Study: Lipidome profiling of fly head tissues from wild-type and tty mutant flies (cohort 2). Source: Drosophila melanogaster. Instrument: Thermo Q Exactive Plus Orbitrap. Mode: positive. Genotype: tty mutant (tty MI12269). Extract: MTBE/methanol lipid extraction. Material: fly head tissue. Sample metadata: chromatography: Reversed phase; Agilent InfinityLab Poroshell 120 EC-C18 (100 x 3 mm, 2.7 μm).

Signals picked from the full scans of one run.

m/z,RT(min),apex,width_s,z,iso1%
642.478,13.65,1.5e5,10,-,-
738.581,13.65,1.3e5,3,-,-
679.374,13.66,6.7e5,10,1,34
630.508,13.66,5.6e5,11,1,37
786.500,13.66,4.3e5,9,1,46
746.613,13.66,3.0e5,12,1,47
790.677,13.66,2.8e5,11,-,-
693.570,13.66,2.4e5,8,-,-
549.543,13.66,2.4e5,13,-,-
777.547,13.66,1.4e5,6,-,-
515.457,13.66,1.4e5,11,-,-
458.420,13.67,1.1e6,11,1,29
544.456,13.67,9.0e5,11,-,-
701.558,13.67,8.2e5,11,1,40
798.599,13.67,5.3e5,11,-,-
750.584,13.67,4.2e5,10,-,-
795.569,13.67,3.2e5,10,-,-
671.547,13.67,2.9e5,3,-,-
508.444,13.67,2.7e5,13,-,-
772.076,13.67,1.9e5,7,-,-
784.075,13.67,1.4e5,4,-,-
614.571,13.67,1.3e5,7,-,-
798.539,13.68,3.3e5,12,-,-
737.556,13.68,1.7e5,9,-,-
760.300,13.68,1.6e5,6,-,-
558.508,13.68,6.6e5,6,1,40
1047.875,13.68,6.1e5,7,1,83
600.555,13.68,5.1e5,10,1,43
1072.943,13.68,2.6e5,8,-,-
592.493,13.68,1.7e5,8,-,-
393.297,13.68,1.5e5,17,-,-
521.511,13.69,6.7e5,11,-,-
514.454,13.69,6.1e5,10,-,-
744.597,13.69,4.7e5,2,-,-
745.591,13.69,4.6e5,6,-,-
540.525,13.69,3.9e5,11,-,-
810.599,13.70,3.1e5,11,1,47
757.496,13.70,2.1e5,11,-,-
549.528,13.70,1.6e5,11,-,-
463.375,13.71,2.5e5,10,-,-
551.407,13.72,9.0e5,9,-,-
545.459,13.72,3.1e5,9,-,-
563.466,13.72,2.0e5,9,-,-
549.412,13.72,2.0e5,10,-,-
525.451,13.72,1.8e5,18,-,-
1049.882,13.72,1.7e5,8,-,-
864.568,13.72,1.6e5,12,-,-
576.477,13.72,1.4e5,10,-,-
573.448,13.73,1.1e6,10,1,32
611.183,13.73,1.1e6,10,-,-
547.432,13.73,7.6e5,12,-,-
612.179,13.73,7.1e5,10,1,38
798.304,13.73,6.3e5,9,-,-
806.645,13.73,4.5e5,9,-,-
714.542,13.73,4.5e5,11,1,48
724.524,13.73,3.4e5,12,-,-
533.486,13.73,3.3e5,9,-,-
635.463,13.73,2.5e5,4,-,-
625.623,13.73,2.3e5,12,-,-
578.508,13.73,2.3e5,13,-,-
592.565,13.73,1.9e5,7,-,-
1073.947,13.73,1.9e5,6,-,-
820.377,13.74,2.3e5,10,-,-
751.587,13.74,2.2e5,7,-,-
847.688,13.74,1.8e5,9,-,-
305.251,13.74,1.5e5,9,-,-
551.466,13.74,1.5e5,9,-,-
441.297,13.74,1.4e5,5,-,-
1098.959,13.75,3.2e5,8,-,-
803.562,13.75,2.5e5,15,-,-
563.522,13.75,1.6e5,5,-,-
540.470,13.76,1.2e6,11,1,20
1073.891,13.76,1.1e6,7,1,65
834.373,13.76,8.8e5,10,1,37
559.502,13.76,8.6e5,9,-,-
805.641,13.76,8.5e5,10,-,-
812.271,13.76,7.8e5,9,1,46
577.503,13.76,6.4e5,8,-,-
704.548,13.76,4.4e5,10,-,-
552.410,13.76,3.6e5,9,-,-
533.456,13.76,3.4e5,13,-,-
676.295,13.76,2.8e5,8,-,-
580.566,13.76,1.8e5,11,-,-
639.639,13.76,1.8e5,14,-,-
432.331,13.76,1.6e5,8,-,-
1112.910,13.76,1.4e5,4,-,-
611.463,13.77,9.7e5,9,1,49
819.657,13.77,7.6e5,11,1,48
819.374,13.77,6.5e5,10,-,-
725.527,13.77,2.8e5,9,-,-
430.888,13.78,1.3e5,8,-,-
612.555,13.78,1.3e5,6,-,-
577.518,13.79,8.6e5,11,1,40
706.538,13.79,5.8e5,11,-,-
798.608,13.79,5.6e5,10,1,49
690.262,13.79,5.0e5,8,1,39
756.493,13.79,3.6e5,12,-,-
562.518,13.79,1.7e5,14,-,-
586.530,13.79,1.5e5,3,-,-
1100.910,13.80,1.2e6,8,1,46
627.574,13.80,3.4e5,12,-,-
608.515,13.80,2.5e5,9,-,-
575.427,13.80,2.3e5,12,-,-
1111.906,13.80,1.5e5,6,-,-
748.584,13.81,1.3e6,15,1,49
704.577,13.81,9.0e5,11,1,31
697.365,13.81,5.8e5,10,1,40
793.349,13.81,5.1e5,11,-,-
550.217,13.81,2.6e5,7,-,-
1099.961,13.81,2.4e5,8,-,-
676.284,13.81,2.2e5,8,-,-
626.571,13.82,9.2e5,12,-,-
570.472,13.82,7.8e5,12,-,-
748.565,13.82,4.7e5,13,-,-
599.464,13.82,4.4e5,13,-,-
769.543,13.82,2.6e5,3,-,-
796.581,13.82,2.4e5,10,-,-
340.292,13.82,2.4e5,18,-,-
707.540,13.82,2.1e5,12,-,-
725.555,13.82,2.0e5,5,-,-
643.451,13.82,1.6e5,11,-,-
578.494,13.82,1.5e5,12,-,-
506.419,13.82,1.3e5,9,-,-
540.534,13.83,4.0e5,11,1,52
332.149,13.83,2.8e5,7,-,-
824.555,13.83,2.5e5,16,1,51
604.523,13.83,2.1e5,8,-,-
804.566,13.83,1.5e5,7,-,-
771.608,13.84,2.9e5,11,-,-
641.590,13.84,1.7e5,8,-,-
569.380,13.85,2.4e5,11,-,-
1126.927,13.86,9.4e5,10,-,-
810.587,13.87,8.1e5,15,-,-
845.673,13.87,7.9e5,11,1,59
549.449,13.87,6.1e5,15,1,33
603.534,13.87,4.7e5,12,-,-
640.586,13.87,3.8e5,8,-,-
571.475,13.87,3.4e5,7,-,-
717.580,13.87,1.7e5,5,-,-
669.466,13.87,1.3e5,2,-,-
790.612,13.87,2.4e5,14,-,-
600.467,13.87,2.4e5,17,-,-
634.503,13.87,1.7e5,4,-,-
421.401,13.87,1.4e5,14,-,-
594.508,13.88,1.3e6,12,-,-
732.569,13.88,4.1e5,10,-,-
1127.929,13.88,3.7e5,8,-,-
603.503,13.88,3.0e5,3,-,-
642.477,13.88,1.7e5,8,-,-
615.497,13.88,1.5e5,13,-,-
638.571,13.88,1.4e5,9,-,-
831.657,13.89,7.6e5,13,1,56
776.605,13.89,2.9e5,13,-,-
584.561,13.89,1.6e5,16,-,-
565.482,13.90,1.1e6,12,-,-
509.456,13.90,7.3e5,12,1,43
770.604,13.90,5.9e5,12,-,-
603.521,13.90,3.1e5,6,-,-
604.537,13.90,2.8e5,7,-,-
666.602,13.90,2.7e5,16,-,-
588.542,13.90,1.7e5,11,-,-
537.535,13.90,1.6e5,10,-,-
773.632,13.90,1.6e5,9,-,-
574.517,13.90,1.3e5,7,-,-
1125.923,13.91,1.2e6,10,-,-
782.508,13.91,4.1e5,11,1,56
603.503,13.91,3.3e5,4,-,-
736.608,13.91,1.7e5,13,-,-
610.540,13.92,9.3e5,10,-,-
608.467,13.92,2.6e5,6,-,-
813.618,13.92,2.2e5,12,-,-
725.556,13.92,1.7e5,3,-,-
831.684,13.92,1.5e5,8,-,-
585.518,13.93,7.1e5,11,-,-
595.511,13.93,5.1e5,13,-,-
577.493,13.93,1.6e5,7,-,-
573.519,13.93,1.5e5,8,-,-
624.530,13.94,1.3e5,8,-,-
547.527,13.94,7.5e5,11,1,26
652.586,13.94,6.9e5,12,-,-
678.543,13.94,5.7e5,11,1,57
566.485,13.94,4.8e5,11,-,-
788.516,13.94,4.8e5,14,1,46
753.548,13.94,2.9e5,8,-,-
1113.922,13.94,2.8e5,10,1,73
564.534,13.94,2.7e5,15,-,-
802.597,13.94,2.4e5,12,-,-
815.662,13.95,1.1e6,12,1,49
829.678,13.95,9.2e5,11,1,56
552.535,13.95,4.7e5,7,1,32
772.522,13.95,4.5e5,10,-,-
587.539,13.95,4.4e5,7,-,-
812.615,13.95,4.2e5,12,-,-
611.544,13.95,3.7e5,14,1,34
1153.945,13.95,2.8e5,11,-,-
644.487,13.95,2.6e5,8,-,-
623.534,13.95,1.4e5,7,-,-
891.336,13.96,1.3e6,11,1,34
1151.939,13.96,8.3e5,8,-,-
596.488,13.96,6.0e5,12,1,43
603.516,13.96,3.1e5,11,1,54
807.552,13.96,2.1e5,12,-,-
645.492,13.96,1.8e5,6,-,-
329.005,13.96,1.4e5,8,-,-
535.472,13.97,1.1e6,11,-,-
716.558,13.97,6.1e5,12,1,60
897.295,13.97,5.0e5,8,-,-
653.590,13.97,3.2e5,12,-,-
800.615,13.97,3.1e5,18,1,63
588.522,13.97,1.9e5,11,-,-
534.524,13.97,1.6e5,8,-,-
577.470,13.97,1.5e5,8,-,-
500.371,13.97,1.3e5,11,-,-
683.348,13.98,2.5e5,10,-,-
429.372,13.98,2.5e5,7,-,-
338.276,13.98,1.7e5,7,-,-
1152.942,13.99,7.0e5,9,-,-
1177.954,13.99,5.9e5,7,-,-
1139.938,13.99,3.0e5,9,1,84
653.453,13.99,2.6e5,10,-,-
754.573,13.99,1.3e5,5,-,-
573.487,14.00,1.1e6,11,-,-
754.535,14.00,3.5e5,15,-,-
590.473,14.00,1.7e5,13,-,-
601.443,14.00,1.5e5,12,-,-
466.373,14.00,1.4e5,8,-,-
536.475,14.00,4.6e5,11,-,-
773.524,14.00,2.0e5,12,-,-
603.520,14.00,1.8e5,3,-,-
460.363,14.00,1.4e5,10,-,-
692.618,14.00,1.4e5,10,-,-
726.540,14.01,1.3e6,9,-,-
629.453,14.01,1.2e6,10,1,40
896.291,14.01,1.2e6,11,-,-
1178.957,14.01,4.4e5,7,-,-
595.584,14.01,3.5e5,12,-,-
757.637,14.01,3.2e5,9,-,-
553.482,14.01,3.0e5,10,-,-
747.607,14.01,2.6e5,7,-,-
591.438,14.01,2.5e5,10,-,-
1165.953,14.01,2.3e5,8,1,103
584.488,14.01,1.6e5,7,-,-
792.550,14.01,1.6e5,11,-,-
506.420,14.01,1.4e5,11,-,-
706.564,14.03,1.3e6,11,1,21
681.483,14.03,1.2e6,12,-,-
636.556,14.03,7.3e5,8,1,55
574.491,14.03,5.4e5,10,1,23
586.516,14.03,3.6e5,10,-,-
709.514,14.03,3.5e5,8,1,35
578.550,14.03,2.5e5,8,-,-
626.232,14.03,1.7e5,10,-,-
712.360,14.03,1.5e5,5,-,-
572.539,14.03,1.4e5,7,-,-
603.486,14.03,1.4e5,3,-,-
721.505,14.03,1.4e5,12,-,-
707.405,14.04,1.1e6,9,1,41
594.581,14.04,1.0e6,12,-,-
665.459,14.04,9.4e5,11,-,-
727.544,14.04,7.9e5,7,-,-
771.572,14.04,7.8e5,11,-,-
756.633,14.04,5.6e5,11,-,-
678.602,14.04,5.5e5,8,-,-
746.603,14.04,4.3e5,9,-,-
778.615,14.04,3.3e5,5,1,48
736.541,14.04,2.6e5,11,-,-
1154.010,14.04,1.9e5,4,-,-
768.586,14.04,1.7e5,4,-,-
685.434,14.06,7.8e5,10,1,56
591.497,14.06,7.6e5,12,1,45
708.510,14.06,6.4e5,9,-,-
624.235,14.06,5.0e5,12,1,51
602.483,14.06,4.2e5,14,-,-
720.599,14.06,3.3e5,7,-,-
682.486,14.06,2.9e5,8,-,-
778.589,14.06,2.3e5,11,-,-
1128.942,14.06,1.6e5,8,-,-
670.503,14.06,4.0e5,12,1,57
1153.006,14.06,3.3e5,4,-,-
586.540,14.06,2.2e5,4,-,-
791.624,14.06,2.2e5,15,-,-
679.605,14.06,2.2e5,9,-,-
603.514,14.06,2.1e5,6,-,-
620.524,14.06,1.7e5,13,-,-
356.279,14.06,1.6e5,3,-,-
1179.022,14.07,3.1e5,5,1,86
667.670,14.08,3.5e5,10,-,-
577.443,14.08,1.7e5,13,-,-
742.573,14.09,2.1e5,13,-,-
1129.005,14.09,1.7e5,6,1,88
737.544,14.09,1.4e5,7,-,-
564.467,14.10,6.5e5,11,-,-
622.503,14.10,4.1e5,11,1,48
743.605,14.11,2.1e5,9,-,-
666.463,14.11,2.0e5,14,-,-
692.558,14.11,1.7e5,10,-,-
749.577,14.12,5.9e5,13,-,-
541.482,14.12,3.8e5,11,-,-
590.558,14.12,2.2e5,13,-,-
605.549,14.12,1.8e5,10,-,-
802.347,14.12,1.8e5,10,-,-
591.541,14.12,1.8e5,5,-,-
767.582,14.12,1.5e5,8,-,-
604.507,14.12,1.4e5,13,-,-
662.571,14.13,6.3e5,11,1,46
1154.957,14.13,2.3e5,12,-,-
833.672,14.13,1.9e5,12,-,-
601.479,14.13,1.1e6,14,-,-
810.597,14.13,7.9e5,13,-,-
617.513,14.13,7.2e5,10,1,62
1179.970,14.13,4.7e5,7,1,66
775.541,14.13,3.0e5,19,-,-
705.620,14.13,2.1e5,8,-,-
769.533,14.13,2.1e5,13,-,-
1141.953,14.13,1.8e5,8,1,68
565.471,14.13,1.7e5,7,-,-
1158.032,14.13,1.3e5,7,-,-
572.488,14.14,1.1e6,11,-,-
655.469,14.14,9.7e5,10,1,44
653.654,14.14,5.5e5,12,-,-
589.554,14.14,5.3e5,12,-,-
794.601,14.14,3.5e5,10,1,55
1167.969,14.14,2.1e5,11,-,-
542.486,14.14,1.6e5,9,-,-
430.888,14.14,1.3e5,3,-,-
819.684,14.15,2.1e5,13,-,-
344.157,14.15,1.4e5,22,-,-
1155.022,14.16,1.2e6,7,-,-
1129.954,14.16,7.4e5,7,1,76
704.617,14.16,5.6e5,7,-,-
1157.027,14.16,3.9e5,7,-,-
768.529,14.16,3.8e5,14,-,-
720.610,14.16,3.6e5,12,1,28
525.478,14.16,2.9e5,9,-,-
648.518,14.16,2.5e5,7,-,-
779.592,14.16,2.0e5,9,-,-
560.539,14.16,1.8e5,12,-,-
628.587,14.16,1.7e5,11,-,-
949.694,14.16,1.5e5,4,-,-
628.531,14.16,1.5e5,14,-,-
774.555,14.16,1.5e5,7,-,-
831.694,14.17,1.2e6,12,1,58
704.315,14.17,1.9e5,12,-,-
719.576,14.17,1.8e5,12,-,-
776.616,14.17,1.5e5,9,-,-
579.498,14.17,1.5e5,17,-,-
315.174,14.17,1.4e5,3,-,-
700.362,14.18,5.9e5,10,-,-
718.294,14.18,5.7e5,10,1,35
811.600,14.18,4.3e5,14,-,-
669.621,14.18,2.9e5,14,-,-
626.535,14.18,2.5e5,3,-,-
642.505,14.18,2.0e5,10,-,-
579.438,14.18,1.6e5,12,-,-
668.674,14.18,1.5e5,14,-,-
606.533,14.18,1.4e5,6,-,-
725.396,14.19,1.1e6,13,-,-
603.459,14.19,1.0e6,11,1,41
655.606,14.19,9.5e5,12,-,-
1156.022,14.19,8.3e5,8,-,-
774.537,14.19,6.5e5,19,-,-
600.509,14.19,6.2e5,10,1,16
592.489,14.19,3.6e5,7,-,-
668.582,14.19,3.4e5,13,-,-
654.657,14.19,3.0e5,8,-,-
625.550,14.19,2.1e5,10,-,-
718.633,14.19,1.9e5,5,-,-
743.576,14.19,1.7e5,11,-,-
1168.972,14.19,1.7e5,11,-,-
847.689,14.19,1.5e5,12,-,-
1159.982,14.19,1.4e5,4,-,-
314.276,14.19,6.2e5,11,-,-
1151.015,14.19,2.3e5,6,1,66
784.322,14.19,2.0e5,15,-,-
741.559,14.19,1.4e5,10,-,-
719.606,14.20,5.9e5,11,-,-
592.565,14.20,3.7e5,12,-,-
640.587,14.20,3.3e5,11,1,42
1169.949,14.20,3.0e5,7,1,76
569.504,14.20,2.7e5,10,-,-
767.442,14.20,2.6e5,12,-,-
696.518,14.20,2.4e5,11,-,-
627.537,14.20,1.5e5,9,-,-
613.559,14.21,1.0e6,12,1,29
1158.980,14.21,5.3e5,7,-,-
623.543,14.21,4.5e5,14,-,-
794.566,14.21,3.3e5,17,-,-
770.554,14.21,2.9e5,6,-,-
672.486,14.21,2.4e5,15,-,-
619.433,14.21,2.1e5,8,1,44
562.491,14.21,1.8e5,4,-,-
680.337,14.21,1.7e5,9,-,-
701.366,14.21,1.6e5,12,-,-
688.490,14.21,1.3e5,5,-,-
1181.038,14.22,3.0e5,9,-,-
669.585,14.22,1.8e5,13,-,-
605.534,14.22,1.6e5,7,-,-
774.589,14.23,3.7e5,11,-,-
614.549,14.23,1.4e5,8,-,-
622.539,14.24,1.1e6,14,-,-
